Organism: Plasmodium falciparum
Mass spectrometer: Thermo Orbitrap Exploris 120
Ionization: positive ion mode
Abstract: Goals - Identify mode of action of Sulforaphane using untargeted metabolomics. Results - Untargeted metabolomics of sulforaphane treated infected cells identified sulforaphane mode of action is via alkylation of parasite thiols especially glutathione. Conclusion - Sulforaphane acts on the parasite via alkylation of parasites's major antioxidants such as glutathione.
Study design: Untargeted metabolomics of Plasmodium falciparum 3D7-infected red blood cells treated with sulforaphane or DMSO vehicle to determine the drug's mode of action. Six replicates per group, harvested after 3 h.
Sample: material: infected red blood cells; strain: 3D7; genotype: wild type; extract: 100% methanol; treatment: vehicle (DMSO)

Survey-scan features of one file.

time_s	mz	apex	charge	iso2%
165	702.643	2.4e6	-	-
165	700.330	2.3e6	-	-
165	704.524	2.3e6	-	-
165	681.097	2.0e6	-	-
165	693.938	2.0e6	-	-
165	700.219	2.0e6	-	-
165	646.631	1.9e6	-	-
165	665.976	1.9e6	-	-
165	660.418	1.7e6	-	-
165	741.591	1.6e6	-	-
165	646.520	1.6e6	-	-
165	698.340	1.5e6	-	-
165	714.783	1.5e6	-	-
165	764.599	1.5e6	-	-
165	716.558	1.4e6	-	-
165	729.681	1.4e6	-	-
165	739.353	1.4e6	-	-
165	684.731	1.4e6	-	-
165	702.442	1.2e6	-	-
165	829.769	1.1e6	-	-
165	780.364	1.1e6	-	-
165	823.605	1.1e6	-	-
165	725.532	8.3e5	-	-
165	739.910	7.5e5	-	-
165	378.358	6.6e5	-	-
166	640.405	2.3e6	1	-
166	680.630	2.2e6	-	-
166	641.517	2.0e6	-	-
166	685.132	2.0e6	-	-
166	661.418	1.9e6	-	-
166	695.216	1.8e6	-	-
166	640.496	1.6e6	-	-
166	203.086	1.4e6	-	-
166	659.018	1.4e6	-	-
166	618.691	1.4e6	-	-
166	667.723	1.2e6	-	-
166	763.812	1.0e6	3	-
166	724.956	1.0e6	-	-
167	684.932	1.9e6	-	-
167	667.121	1.7e6	-	-
167	636.804	1.6e6	-	-
167	656.324	1.3e6	-	-
167	641.629	1.2e6	-	-
167	764.034	1.2e6	-	-
168	658.817	2.3e6	-	-
168	651.412	2.1e6	-	-
168	685.878	2.0e6	-	-
168	620.393	2.0e6	-	-
168	731.579	1.7e6	-	-
168	656.506	1.4e6	-	-
168	671.425	1.3e6	-	-
168	807.505	1.3e6	-	-
168	614.490	1.3e6	-	-
168	364.342	1.0e6	-	-
168	719.674	7.6e5	-	-
169	632.201	2.4e6	-	-
169	623.496	2.3e6	-	-
169	663.220	2.0e6	-	-
169	648.501	1.9e6	-	-
169	656.192	1.9e6	-	-
169	706.945	1.8e6	-	-
169	698.239	1.8e6	-	-
169	760.526	1.6e6	1	-
169	702.743	1.6e6	-	-
169	702.944	1.4e6	-	-
169	82.953	1.2e6	-	-
169	793.557	1.2e6	-	-
169	676.528	1.1e6	-	-
169	747.094	1.0e6	-	-
169	645.609	2.0e6	-	-
169	797.588	1.8e6	-	-
169	618.792	1.7e6	-	-
169	641.206	1.6e6	-	-
169	724.901	1.5e6	-	-
169	744.357	1.3e6	-	-
169	646.297	1.3e6	-	-
169	672.333	1.1e6	-	-
169	758.534	6.7e5	-	-
169	678.507	6.4e5	-	-
170	651.301	2.1e6	-	-
170	658.316	1.9e6	-	-
170	623.195	1.8e6	-	-
170	719.897	1.5e6	-	-
170	698.039	1.4e6	2	-
170	640.223	1.3e6	-	-
170	695.885	9.0e5	-	-
170	758.101	7.7e5	-	-
171	680.730	2.1e6	-	-
171	650.112	1.6e6	-	-
171	739.466	1.5e6	-	-
171	680.530	1.1e6	-	-
171	632.311	9.8e5	-	-
171	641.851	9.2e5	-	-
171	650.440	8.4e5	-	-
171	636.848	6.4e5	-	-
172	652.321	1.9e6	-	-
172	623.295	1.5e6	-	-
172	705.445	1.5e6	-	-
172	689.636	1.4e6	-	-
172	707.046	8.8e5	-	-
173	717.590	1.7e6	-	-
173	690.507	1.5e6	-	-
173	690.324	1.0e6	-	-
173	631.733	1.0e6	-	-
173	694.039	7.6e5	-	-
173	880.591	5.5e5	-	-
174	838.624	2.0e6	-	-
174	640.314	1.6e6	-	-
174	685.989	1.5e6	-	-
174	700.553	1.3e6	-	-
174	648.409	1.1e6	-	-
174	794.607	8.7e5	-	-
174	760.669	8.2e5	-	-
174	667.020	7.1e5	-	-
174	361.331	6.5e5	-	-
175	646.520	1.9e6	-	-
175	698.440	1.9e6	-	-
175	640.588	1.1e6	-	-
175	685.233	1.0e6	-	-
175	680.328	9.6e5	-	-
175	720.231	9.1e5	-	-
175	837.547	6.5e5	-	-
176	690.546	2.4e6	-	-
176	715.005	2.1e6	-	-
176	624.305	2.0e6	-	-
176	667.622	2.0e6	-	-
176	78.176	1.8e6	-	-
176	739.576	1.5e6	-	-
176	761.634	1.5e6	-	-
176	796.622	1.5e6	-	-
176	708.545	1.3e6	-	-
176	648.684	1.1e6	-	-
176	729.567	9.7e5	-	-
176	691.511	7.8e5	-	-
176	758.616	5.8e5	-	-
176	90.179	5.6e5	-	-
177	710.002	1.5e6	3	-
177	680.986	1.3e6	-	-
178	308.280	2.3e6	-	-
178	702.563	1.6e6	-	-
178	291.253	1.5e6	-	-
178	766.576	1.1e6	-	-
178	671.314	1.0e6	-	-
178	620.393	8.4e5	-	-
178	391.284	6.1e5	-	-
179	623.396	2.0e6	-	-
179	760.643	1.9e6	-	-
179	719.674	1.1e6	-	-
179	743.577	1.1e6	-	-
179	761.518	6.3e5	-	-
179	664.420	1.8e6	-	-
179	729.681	1.3e6	-	-
179	693.839	1.2e6	-	-
179	652.413	1.1e6	-	-
179	641.741	1.0e6	-	-
179	715.229	9.3e5	-	-
179	644.499	7.6e5	-	-
179	829.643	5.8e5	-	-
180	706.594	1.2e6	-	-
180	757.622	6.3e5	-	-
180	660.509	6.2e5	-	-
181	664.238	1.2e6	-	-
181	300.290	7.5e5	-	-
181	646.614	7.5e5	-	-
181	739.687	6.8e5	-	-
181	679.532	4.3e5	-	-
182	636.704	1.4e6	-	-
182	676.093	1.0e6	-	-
182	711.447	9.4e5	-	-
182	730.594	8.6e5	-	-
182	715.851	8.4e5	-	-
182	681.097	8.3e5	-	-
182	693.938	7.0e5	-	-
183	618.893	1.1e6	-	-
183	760.513	1.1e6	-	-
183	933.009	7.4e5	-	-
183	640.496	6.9e5	-	-
183	352.321	5.3e5	-	-
184	636.803	1.9e6	-	-
184	614.490	7.3e5	-	-
184	652.594	6.9e5	-	-
184	837.547	4.9e5	-	-
185	720.009	6.4e5	-	-
185	839.634	5.0e5	-	-
186	680.831	1.0e6	-	-
186	695.549	6.2e5	-	-
186	724.787	5.4e5	-	-
186	78.505	3.6e5	-	-
187	685.133	1.8e6	-	-
187	309.227	1.4e6	-	-
187	685.203	4.6e5	-	-
188	666.198	1.7e6	-	-
188	649.510	1.2e6	-	-
188	718.573	1.1e6	-	-
188	702.743	8.8e5	-	-
188	656.527	7.4e5	-	-
188	520.340	5.2e5	-	-
188	767.579	5.0e5	-	-
188	613.560	4.7e5	-	-
189	710.002	8.5e5	-	-
